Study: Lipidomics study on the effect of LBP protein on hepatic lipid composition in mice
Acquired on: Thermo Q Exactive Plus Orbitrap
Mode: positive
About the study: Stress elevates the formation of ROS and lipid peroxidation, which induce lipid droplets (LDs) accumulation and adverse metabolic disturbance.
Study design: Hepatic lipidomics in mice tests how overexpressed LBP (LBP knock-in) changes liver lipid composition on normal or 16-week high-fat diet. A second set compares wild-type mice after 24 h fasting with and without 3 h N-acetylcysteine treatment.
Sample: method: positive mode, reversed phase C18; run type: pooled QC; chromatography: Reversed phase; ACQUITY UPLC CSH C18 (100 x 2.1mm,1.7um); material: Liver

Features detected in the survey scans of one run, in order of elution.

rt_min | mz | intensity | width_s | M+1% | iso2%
11.75 | 523.450 | 2.4e6 | 5 | - | -
11.75 | 586.519 | 2.0e6 | 5 | 54 | -
11.75 | 764.573 | 1.9e6 | 37 | - | -
11.75 | 744.624 | 8.7e5 | 10 | 38 | -
11.77 | 798.599 | 4.9e6 | 6 | 51 | 11
11.77 | 828.690 | 3.3e6 | 6 | 68 | 18
11.77 | 828.645 | 2.2e6 | 13 | 54 | -
11.77 | 664.622 | 1.2e6 | 8 | 41 | -
11.77 | 752.557 | 9.6e5 | 10 | 52 | -
11.77 | 676.550 | 8.6e5 | 5 | 56 | -
11.79 | 648.520 | 1.4e7 | 6 | 41 | 9
11.79 | 632.597 | 9.3e6 | 6 | 47 | 10
11.79 | 625.444 | 8.5e6 | 7 | 42 | 8
11.79 | 824.614 | 3.3e6 | 6 | 59 | 23
11.79 | 654.579 | 3.1e6 | 6 | 35 | -
11.79 | 614.587 | 3.0e6 | 6 | 49 | 11
11.79 | 690.565 | 2.4e6 | 5 | 39 | -
11.79 | 1227.897 | 2.2e6 | 5 | 99 | -
11.79 | 1222.942 | 1.9e6 | 5 | 88 | -
11.79 | 704.586 | 1.7e6 | 6 | 55 | -
11.79 | 641.418 | 1.6e6 | 7 | 48 | -
11.79 | 827.671 | 1.4e6 | 7 | - | -
11.79 | 856.677 | 1.1e6 | 7 | 59 | -
11.79 | 1098.772 | 8.4e5 | 7 | 76 | -
11.81 | 730.574 | 1.5e7 | 9 | 42 | 12
11.81 | 770.649 | 4.1e6 | 6 | 44 | 12
11.81 | 802.571 | 2.1e6 | 6 | 46 | -
11.81 | 742.634 | 1.8e6 | 10 | 50 | -
11.81 | 792.669 | 1.0e6 | 6 | 64 | -
11.81 | 756.589 | 1.0e6 | 10 | 49 | -
11.83 | 800.651 | 1.2e7 | 6 | 47 | -
11.83 | 719.558 | 3.7e6 | 10 | 58 | -
11.83 | 606.581 | 3.0e6 | 5 | 38 | -
11.83 | 764.639 | 2.8e6 | 15 | 57 | -
11.83 | 775.670 | 1.7e6 | 5 | - | -
11.83 | 588.572 | 1.2e6 | 4 | - | -
11.83 | 803.682 | 1.1e6 | 5 | - | -
11.85 | 591.495 | 7.2e6 | 4 | 42 | -
11.85 | 646.577 | 2.6e6 | 6 | - | -
11.85 | 551.502 | 2.2e6 | 10 | - | -
11.85 | 629.549 | 2.1e6 | 5 | - | -
11.85 | 838.629 | 2.0e6 | 6 | - | -
11.87 | 851.637 | 5.3e6 | 6 | 59 | -
11.87 | 1405.175 | 1.7e6 | 9 | - | -
11.89 | 203.668 | 1.5e7 | 6 | - | -
11.89 | 203.674 | 9.1e6 | 6 | - | -
11.89 | 843.664 | 2.4e6 | 13 | - | -
11.91 | 586.540 | 5.5e6 | 8 | 31 | -
11.91 | 301.224 | 3.1e6 | 13 | - | -
11.91 | 812.664 | 1.1e6 | 14 | - | -
11.93 | 946.717 | 1.5e7 | 6 | 53 | 20
11.93 | 1600.344 | 1.1e7 | 6 | 113 | 55
11.95 | 819.693 | 6.7e6 | 6 | 60 | -
11.95 | 892.678 | 3.3e6 | 7 | 59 | -
11.95 | 287.236 | 2.7e6 | 6 | - | -
11.95 | 683.500 | 2.6e6 | 7 | 53 | -
11.97 | 667.526 | 1.5e7 | 10 | 50 | -
11.97 | 1574.327 | 7.7e6 | 5 | 85 | 41
11.97 | 361.272 | 5.1e6 | 6 | 31 | -
11.97 | 627.534 | 3.0e6 | 7 | 38 | -
11.97 | 732.589 | 1.6e6 | 8 | - | -
11.99 | 714.602 | 8.6e6 | 7 | 44 | -
11.99 | 782.605 | 8.4e6 | 6 | 69 | -
11.99 | 595.529 | 8.0e6 | 6 | 39 | -
11.99 | 1212.034 | 6.6e6 | 5 | 81 | -
11.99 | 633.485 | 5.8e6 | 7 | 42 | -
11.99 | 808.621 | 1.2e6 | 9 | - | -
12.01 | 716.581 | 2.6e6 | 5 | 60 | -
12.01 | 825.622 | 2.2e6 | 10 | 57 | -
12.01 | 808.664 | 1.2e6 | 14 | - | -
12.03 | 1238.048 | 7.4e6 | 9 | 95 | 33
12.03 | 866.662 | 6.9e6 | 7 | 57 | -
12.03 | 756.589 | 4.2e6 | 7 | 43 | -
12.03 | 839.699 | 2.8e6 | 8 | 54 | -
12.03 | 1233.091 | 1.5e6 | 6 | - | -
12.05 | 800.659 | 4.9e6 | 7 | 67 | -
12.07 | 659.501 | 1.6e7 | 15 | 47 | 15
12.07 | 1264.063 | 1.6e7 | 7 | 101 | 42
12.07 | 1259.106 | 3.0e6 | 4 | 104 | -
12.07 | 782.650 | 2.3e6 | 9 | 35 | -
12.07 | 822.640 | 1.2e6 | 6 | - | -
12.07 | 728.582 | 1.1e6 | 7 | - | -
12.07 | 265.252 | 1.1e6 | 4 | - | -
12.07 | 760.219 | 1.0e6 | 19 | - | -
12.07 | 1430.186 | 9.8e5 | 8 | - | -
12.09 | 552.571 | 2.5e6 | 5 | 34 | -
12.09 | 582.581 | 1.8e6 | 5 | - | -
12.09 | 688.614 | 1.4e6 | 6 | - | -
12.09 | 762.632 | 1.3e6 | 6 | - | -
12.11 | 812.543 | 1.3e6 | 58 | - | -
12.13 | 771.637 | 4.2e6 | 6 | 39 | 16
12.13 | 660.554 | 1.0e6 | 36 | 50 | -
12.15 | 868.676 | 5.1e6 | 7 | 55 | 12
12.15 | 641.511 | 1.1e6 | 13 | 41 | -
12.17 | 700.587 | 4.7e6 | 6 | 46 | 18
12.17 | 712.608 | 3.2e6 | 6 | 54 | -
12.17 | 365.304 | 2.2e6 | 7 | 34 | -
12.17 | 692.581 | 1.8e6 | 13 | 43 | -
12.17 | 740.582 | 1.8e6 | 6 | 61 | -
12.17 | 652.623 | 1.7e6 | 6 | 55 | -
12.17 | 1208.804 | 1.7e6 | 27 | - | -
12.17 | 874.667 | 1.4e6 | 4 | 65 | -
12.17 | 601.518 | 1.2e6 | 30 | - | -
12.17 | 1191.778 | 1.0e6 | 38 | 70 | -
12.17 | 705.542 | 9.9e5 | 4 | - | -
12.19 | 629.550 | 8.9e6 | 7 | 48 | 10
12.19 | 647.560 | 6.3e6 | 7 | 52 | 11
12.19 | 685.516 | 5.9e6 | 8 | 44 | 13
12.19 | 692.618 | 4.4e6 | 8 | 51 | 13
12.19 | 1290.075 | 4.0e6 | 7 | 85 | 38
12.19 | 806.605 | 8.8e5 | 6 | 77 | -
12.19 | 1018.743 | 8.6e5 | 7 | - | -
12.20 | 642.579 | 1.6e7 | 5 | 37 | 9
12.20 | 269.226 | 1.5e7 | 6 | 23 | -
12.20 | 758.605 | 6.1e6 | 7 | 53 | -
12.20 | 367.320 | 5.6e6 | 7 | 37 | -
12.20 | 638.634 | 3.8e6 | 6 | 49 | -
12.20 | 274.273 | 1.9e6 | 30 | - | -
12.20 | 263.236 | 1.8e6 | 7 | - | -
12.20 | 745.620 | 1.3e6 | 7 | - | -
12.20 | 665.656 | 1.1e6 | 7 | 38 | -
12.20 | 411.398 | 1.0e6 | 5 | - | -
12.20 | 796.582 | 8.4e5 | 10 | - | -
12.22 | 566.550 | 8.7e6 | 7 | 41 | 8
12.22 | 842.661 | 7.2e6 | 9 | 47 | 17
12.22 | 748.583 | 5.3e6 | 7 | 47 | -
12.22 | 1263.113 | 2.9e6 | 7 | - | -
12.22 | 721.717 | 2.1e6 | 8 | 38 | -
12.22 | 707.702 | 1.7e6 | 9 | 49 | -
12.22 | 466.498 | 8.7e5 | 5 | - | -
12.24 | 506.471 | 7.3e6 | 6 | 33 | 7
12.24 | 1237.098 | 5.0e6 | 6 | 82 | 38
12.24 | 746.605 | 4.1e6 | 5 | 68 | 13
12.24 | 738.623 | 1.7e6 | 9 | 52 | -
12.24 | 264.268 | 9.5e5 | 10 | - | -
12.24 | 974.747 | 8.4e5 | 9 | - | -
12.26 | 800.615 | 4.7e6 | 6 | 44 | -
12.26 | 695.702 | 4.7e6 | 5 | 51 | -
12.26 | 285.221 | 4.1e6 | 6 | 25 | -
12.26 | 681.686 | 3.8e6 | 5 | 42 | -
12.26 | 666.565 | 2.1e6 | 5 | 50 | -
12.26 | 667.671 | 1.5e6 | 7 | 60 | -
12.26 | 632.537 | 1.3e6 | 6 | - | -
12.26 | 520.508 | 1.1e6 | 6 | - | -
12.26 | 558.560 | 1.1e6 | 6 | - | -
12.26 | 804.672 | 9.8e5 | 8 | - | -
12.28 | 792.669 | 1.3e7 | 5 | 51 | 17
12.28 | 850.631 | 1.3e6 | 6 | 86 | -
12.28 | 202.667 | 8.6e5 | 4 | - | -
12.30 | 718.598 | 5.8e6 | 7 | 47 | 14
12.30 | 782.606 | 2.1e6 | 8 | - | -
12.30 | 714.603 | 1.9e6 | 11 | 48 | -
12.30 | 902.698 | 1.6e6 | 7 | 61 | -
12.30 | 746.629 | 1.5e6 | 3 | - | -
12.30 | 855.738 | 1.2e6 | 4 | - | -
12.30 | 948.733 | 1.1e6 | 8 | - | -
12.30 | 848.636 | 1.0e6 | 4 | - | -
12.30 | 1240.186 | 8.9e5 | 7 | 91 | 47
12.32 | 837.680 | 2.9e6 | 7 | 57 | 21
12.32 | 1289.126 | 2.3e6 | 6 | 99 | -
12.32 | 676.587 | 1.2e6 | 16 | 49 | -
12.33 | 747.733 | 1.6e7 | 6 | 55 | 13
12.33 | 733.717 | 9.7e6 | 7 | 55 | 13
12.33 | 1292.217 | 7.0e6 | 5 | 86 | 47
12.33 | 1314.200 | 6.9e6 | 5 | 97 | 41
12.33 | 691.674 | 6.1e6 | 7 | 53 | -
12.33 | 690.650 | 5.0e6 | 7 | - | -
12.33 | 684.569 | 4.1e6 | 8 | 48 | -
12.33 | 719.702 | 3.4e6 | 7 | 47 | -
12.33 | 824.615 | 3.0e6 | 6 | 51 | 25
12.33 | 704.665 | 2.2e6 | 7 | 44 | -
12.33 | 610.592 | 1.8e6 | 6 | 47 | -
12.33 | 808.620 | 1.4e6 | 7 | - | -
12.36 | 766.654 | 1.1e7 | 6 | 47 | 13
12.36 | 806.647 | 1.1e7 | 7 | 50 | 12
12.36 | 688.586 | 7.5e6 | 7 | 45 | -
12.36 | 605.606 | 1.5e6 | 9 | - | -
12.36 | 804.696 | 1.4e6 | 7 | - | -
12.36 | 1452.253 | 1.2e6 | 5 | 91 | -
12.36 | 822.622 | 8.4e5 | 9 | - | -
12.38 | 876.683 | 2.4e6 | 10 | 48 | 35
12.38 | 1266.202 | 1.5e6 | 6 | 73 | 34
12.38 | 693.539 | 1.2e6 | 6 | - | -
12.40 | 786.600 | 1.5e7 | 5 | - | -
12.40 | 760.583 | 1.5e7 | 5 | 44 | 16
12.40 | 806.569 | 1.5e7 | 5 | 49 | -
12.40 | 834.599 | 8.7e6 | 5 | 42 | 22
12.40 | 876.799 | 8.3e6 | 5 | 52 | -
12.40 | 874.784 | 6.7e6 | 5 | 64 | -
12.40 | 764.522 | 5.0e6 | 5 | 45 | -
12.40 | 902.815 | 4.3e6 | 5 | 70 | -
12.40 | 792.553 | 4.2e6 | 5 | 55 | -
12.40 | 878.813 | 3.9e6 | 7 | 49 | 15
12.40 | 900.801 | 3.6e6 | 9 | 54 | -
12.40 | 904.829 | 3.5e6 | 5 | 46 | -
12.40 | 788.613 | 3.1e6 | 34 | - | -
12.40 | 848.768 | 3.0e6 | 5 | 62 | -
12.40 | 734.569 | 2.8e6 | 5 | 42 | -
12.40 | 850.782 | 2.4e6 | 5 | 61 | -
12.40 | 872.770 | 2.4e6 | 15 | 69 | -
12.40 | 1288.184 | 2.0e6 | 6 | 64 | -
12.40 | 898.784 | 1.9e6 | 5 | 50 | -
12.40 | 832.583 | 1.9e6 | 5 | 60 | -
12.40 | 780.551 | 1.9e6 | 5 | 45 | -
12.40 | 664.633 | 1.7e6 | 6 | - | -
12.40 | 740.522 | 1.7e6 | 5 | - | -
12.40 | 682.541 | 1.4e6 | 6 | 49 | -
12.40 | 896.770 | 1.3e6 | 9 | - | -
12.40 | 928.830 | 1.3e6 | 6 | - | -
12.40 | 1262.170 | 1.3e6 | 13 | - | -
12.40 | 744.553 | 1.2e6 | 12 | 55 | -
12.40 | 924.799 | 1.1e6 | 8 | - | -
12.40 | 716.522 | 1.1e6 | 7 | - | -
12.40 | 756.553 | 1.0e6 | 6 | - | -
12.40 | 846.753 | 9.9e5 | 7 | - | -
12.40 | 804.550 | 9.7e5 | 18 | - | -
12.40 | 790.536 | 9.4e5 | 10 | - | -
12.40 | 922.783 | 9.3e5 | 9 | 57 | -
12.40 | 930.845 | 9.1e5 | 6 | - | -
12.40 | 1209.809 | 8.8e5 | 38 | - | -
12.41 | 642.580 | 1.5e7 | 6 | 44 | 10
12.41 | 668.654 | 1.0e7 | 6 | 45 | 12
12.41 | 721.717 | 4.4e6 | 6 | 51 | -
12.41 | 707.702 | 3.1e6 | 6 | 46 | 16
12.41 | 665.658 | 1.4e6 | 6 | - | -
12.41 | 804.643 | 1.3e6 | 5 | 40 | -
12.41 | 693.683 | 1.2e6 | 10 | 45 | -
12.41 | 830.660 | 8.6e5 | 11 | - | -
12.46 | 960.732 | 8.5e6 | 6 | 68 | 20
12.46 | 669.543 | 8.4e6 | 6 | 46 | 10
12.46 | 742.597 | 3.6e6 | 6 | 48 | -
12.46 | 849.681 | 2.1e6 | 6 | - | -
12.46 | 858.637 | 2.0e6 | 6 | 56 | -
12.46 | 692.617 | 2.0e6 | 6 | - | -
12.46 | 685.517 | 2.0e6 | 5 | - | -
12.46 | 982.715 | 1.4e6 | 5 | 70 | -
12.46 | 213.163 | 9.5e5 | 7 | - | -
12.48 | 860.730 | 1.2e6 | 10 | 53 | -
12.50 | 855.691 | 1.3e6 | 8 | 65 | -
12.52 | 1602.360 | 1.1e7 | 5 | 93 | 62
12.52 | 200.418 | 1.1e7 | 8 | 14 | -
12.52 | 200.424 | 6.0e6 | 8 | 13 | -
12.52 | 839.638 | 5.6e6 | 6 | 58 | 27
12.52 | 200.668 | 5.5e6 | 8 | - | -
12.52 | 676.586 | 4.7e6 | 6 | 46 | 11
12.52 | 200.674 | 3.0e6 | 6 | - | -
12.52 | 1224.000 | 2.2e6 | 6 | 87 | -
12.52 | 1624.342 | 1.8e6 | 5 | 152 | -
12.54 | 690.602 | 4.5e6 | 19 | 50 | -
12.54 | 626.571 | 4.3e6 | 8 | 38 | -
12.54 | 832.620 | 2.8e6 | 8 | 55 | -
12.54 | 1432.200 | 1.5e6 | 6 | 97 | -
12.54 | 801.268 | 1.1e6 | 8 | - | -
12.56 | 631.527 | 2.0e6 | 7 | - | -
12.56 | 880.678 | 1.9e6 | 6 | 51 | -
12.56 | 808.620 | 1.6e6 | 6 | 44 | -
12.56 | 891.651 | 1.2e6 | 13 | 58 | -
12.56 | 301.228 | 1.1e6 | 16 | - | -
12.59 | 652.587 | 9.0e6 | 8 | 46 | 10
12.59 | 776.652 | 7.9e6 | 8 | 50 | 18
12.59 | 832.698 | 1.5e6 | 5 | - | -
12.59 | 908.674 | 1.5e6 | 7 | - | -
12.59 | 740.642 | 1.2e6 | 15 | - | -
12.59 | 798.632 | 1.2e6 | 7 | 38 | -
12.59 | 1177.826 | 8.9e5 | 5 | 92 | -
12.59 | 831.695 | 8.8e5 | 11 | - | -
12.59 | 871.571 | 8.4e5 | 5 | - | -
12.61 | 657.542 | 4.4e6 | 7 | 63 | 19
12.61 | 716.618 | 4.4e6 | 7 | 52 | -
12.61 | 878.698 | 2.7e6 | 8 | 49 | -
12.61 | 672.593 | 2.5e6 | 7 | 31 | -
12.61 | 208.307 | 2.5e6 | 7 | 42 | -
12.61 | 208.063 | 1.7e6 | 7 | - | -
12.61 | 208.313 | 1.4e6 | 5 | - | -
12.61 | 836.660 | 1.3e6 | 5 | - | -
12.61 | 721.572 | 1.2e6 | 5 | 24 | -
12.61 | 673.517 | 1.2e6 | 5 | - | -
12.61 | 655.567 | 1.1e6 | 8 | - | -
12.61 | 643.526 | 1.1e6 | 12 | 46 | -
12.61 | 208.562 | 1.1e6 | 5 | - | -
12.63 | 859.249 | 1.1e7 | 7 | - | -
12.63 | 874.264 | 3.9e6 | 7 | 69 | 45
12.63 | 873.265 | 3.9e6 | 7 | - | -
12.63 | 208.057 | 3.1e6 | 7 | - | -
12.63 | 208.556 | 2.1e6 | 7 | - | -
12.63 | 622.613 | 2.1e6 | 7 | 57 | -
12.63 | 648.592 | 1.5e6 | 5 | 51 | -
12.63 | 817.214 | 1.3e6 | 5 | 66 | 47
12.63 | 608.597 | 1.2e6 | 5 | - | -
12.63 | 765.575 | 9.7e5 | 26 | - | -
12.65 | 596.597 | 6.2e6 | 7 | 46 | -
12.65 | 674.607 | 1.2e6 | 7 | 46 | -
12.65 | 213.163 | 1.1e6 | 5 | - | -
12.65 | 618.580 | 1.1e6 | 7 | - | -
12.65 | 549.465 | 8.7e5 | 5 | - | -
12.67 | 766.654 | 2.8e6 | 16 | 60 | 30
12.67 | 812.697 | 1.1e6 | 5 | - | -
12.70 | 666.639 | 9.8e6 | 7 | 46 | 11
12.70 | 680.583 | 3.8e6 | 7 | 43 | -
12.70 | 714.603 | 3.3e6 | 7 | 47 | -
12.70 | 688.621 | 2.6e6 | 5 | 50 | -
12.70 | 719.558 | 1.5e6 | 5 | 41 | -
12.70 | 771.609 | 1.2e6 | 15 | 62 | -
12.70 | 596.544 | 1.1e6 | 7 | - | -
12.72 | 852.682 | 3.3e6 | 8 | 56 | -
12.72 | 798.680 | 2.0e6 | 5 | 50 | -
12.72 | 708.613 | 1.8e6 | 7 | 49 | -
12.72 | 678.603 | 1.1e6 | 7 | - | -
12.72 | 810.637 | 9.1e5 | 7 | 57 | -
12.74 | 690.602 | 1.0e7 | 7 | 49 | 13
12.74 | 648.628 | 6.6e6 | 7 | 48 | 11
12.74 | 735.733 | 6.5e6 | 7 | 55 | 15
12.74 | 695.558 | 2.8e6 | 7 | 50 | -
12.74 | 678.650 | 2.1e6 | 7 | - | -
12.74 | 672.568 | 1.7e6 | 7 | 67 | 26
12.74 | 786.681 | 1.1e6 | 7 | - | -
12.74 | 670.610 | 1.1e6 | 7 | 56 | -
12.74 | 718.633 | 1.1e6 | 5 | 42 | -
12.74 | 856.675 | 1.0e6 | 7 | - | -
12.74 | 759.638 | 9.7e5 | 7 | - | -
12.76 | 721.717 | 4.4e6 | 7 | 56 | 16
12.76 | 640.623 | 4.1e6 | 7 | 48 | -
12.76 | 653.591 | 2.9e6 | 7 | - | -
12.76 | 794.686 | 2.4e6 | 13 | 53 | 16
12.76 | 918.693 | 2.2e6 | 7 | 60 | 24
12.76 | 679.675 | 2.1e6 | 7 | 54 | -
12.76 | 1290.199 | 2.1e6 | 5 | - | -
12.76 | 707.702 | 1.7e6 | 7 | 37 | -
12.76 | 692.665 | 1.3e6 | 7 | 40 | -
12.76 | 760.643 | 1.1e6 | 8 | 60 | -
12.76 | 734.628 | 9.8e5 | 11 | 56 | -
12.79 | 706.598 | 1.9e6 | 8 | 44 | -
12.79 | 834.637 | 1.6e6 | 9 | 45 | -
12.81 | 630.579 | 1.2e7 | 7 | 42 | -
12.81 | 709.717 | 3.4e6 | 7 | 53 | -
12.81 | 744.591 | 1.3e6 | 5 | - | -
12.81 | 697.537 | 1.1e6 | 5 | - | -
12.83 | 590.586 | 1.6e7 | 7 | 44 | 9
12.83 | 267.210 | 5.6e6 | 7 | 23 | -
12.83 | 692.582 | 5.1e6 | 7 | 47 | -
12.83 | 720.613 | 4.5e6 | 7 | 42 | 11
12.83 | 695.702 | 2.4e6 | 7 | 51 | -
12.83 | 652.635 | 1.5e6 | 7 | - | -
12.83 | 854.694 | 1.3e6 | 17 | 53 | -
12.83 | 653.657 | 8.8e5 | 5 | - | -
12.83 | 681.685 | 8.6e5 | 8 | 48 | -
12.85 | 787.605 | 4.2e6 | 11 | - | -
12.85 | 792.669 | 1.3e6 | 23 | - | -
12.85 | 789.618 | 1.2e6 | 11 | - | -
12.85 | 756.552 | 1.0e6 | 12 | - | -
12.85 | 930.845 | 8.9e5 | 11 | - | -
12.85 | 928.830 | 8.6e5 | 18 | 58 | -
12.87 | 631.493 | 1.3e7 | 6 | 42 | 9
12.87 | 718.597 | 4.6e6 | 8 | 48 | -
12.87 | 676.551 | 4.0e6 | 5 | 48 | -
12.87 | 653.474 | 3.3e6 | 6 | 41 | -
12.87 | 660.629 | 2.7e6 | 6 | 47 | -
12.87 | 746.630 | 2.0e6 | 8 | 55 | 18
12.87 | 642.619 | 8.4e5 | 5 | - | -
12.89 | 820.662 | 1.2e7 | 5 | 54 | 14
12.89 | 780.670 | 1.0e7 | 5 | 53 | 16
12.89 | 844.677 | 6.4e6 | 7 | 51 | 15
12.89 | 830.709 | 5.8e6 | 5 | 54 | 24
12.89 | 808.620 | 3.6e6 | 6 | 52 | -
12.89 | 732.614 | 2.0e6 | 11 | 57 | -
12.89 | 926.741 | 1.0e6 | 11 | - | -
12.89 | 619.620 | 9.9e5 | 8 | - | -
12.89 | 836.640 | 9.3e5 | 6 | - | -
12.89 | 1000.762 | 8.4e5 | 8 | 70 | 72
12.91 | 756.613 | 2.8e6 | 6 | 51 | 71
12.91 | 828.680 | 2.6e6 | 7 | 48 | -
12.91 | 764.572 | 1.9e6 | 26 | - | -
12.91 | 825.682 | 1.3e6 | 5 | 55 | -
12.91 | 1150.804 | 1.1e6 | 6 | - | -
12.91 | 580.565 | 1.0e6 | 5 | - | -
12.91 | 255.210 | 8.5e5 | 6 | - | -
12.93 | 656.594 | 1.1e7 | 6 | 43 | 13
12.93 | 735.733 | 3.0e6 | 6 | 56 | -
12.93 | 870.693 | 2.4e6 | 10 | 48 | -
12.93 | 721.717 | 2.1e6 | 6 | 57 | -
12.93 | 668.582 | 1.1e6 | 6 | 37 | -
12.93 | 672.568 | 9.2e5 | 6 | - | -
12.96 | 758.569 | 1.5e7 | 16 | - | -
12.96 | 841.714 | 1.3e7 | 7 | 50 | 16
12.96 | 760.583 | 7.7e6 | 15 | 45 | 13
12.96 | 876.798 | 5.9e6 | 15 | 70 | -
12.96 | 874.785 | 5.7e6 | 14 | 69 | -
12.96 | 811.603 | 5.0e6 | 11 | - | -
12.96 | 818.661 | 4.2e6 | 6 | 53 | -
12.96 | 902.814 | 3.8e6 | 14 | 54 | -
12.96 | 808.581 | 3.3e6 | 5 | - | -
12.96 | 848.768 | 2.8e6 | 13 | 54 | -
12.96 | 900.799 | 2.7e6 | 22 | 71 | -
12.96 | 872.769 | 2.6e6 | 20 | 64 | -
12.96 | 769.557 | 2.5e6 | 11 | - | -
12.96 | 835.602 | 2.3e6 | 5 | - | -
12.96 | 850.782 | 2.3e6 | 16 | 64 | -
12.96 | 760.620 | 1.9e6 | 10 | 55 | -
12.96 | 1253.130 | 1.8e6 | 5 | 75 | -
12.96 | 780.551 | 1.5e6 | 6 | 33 | -
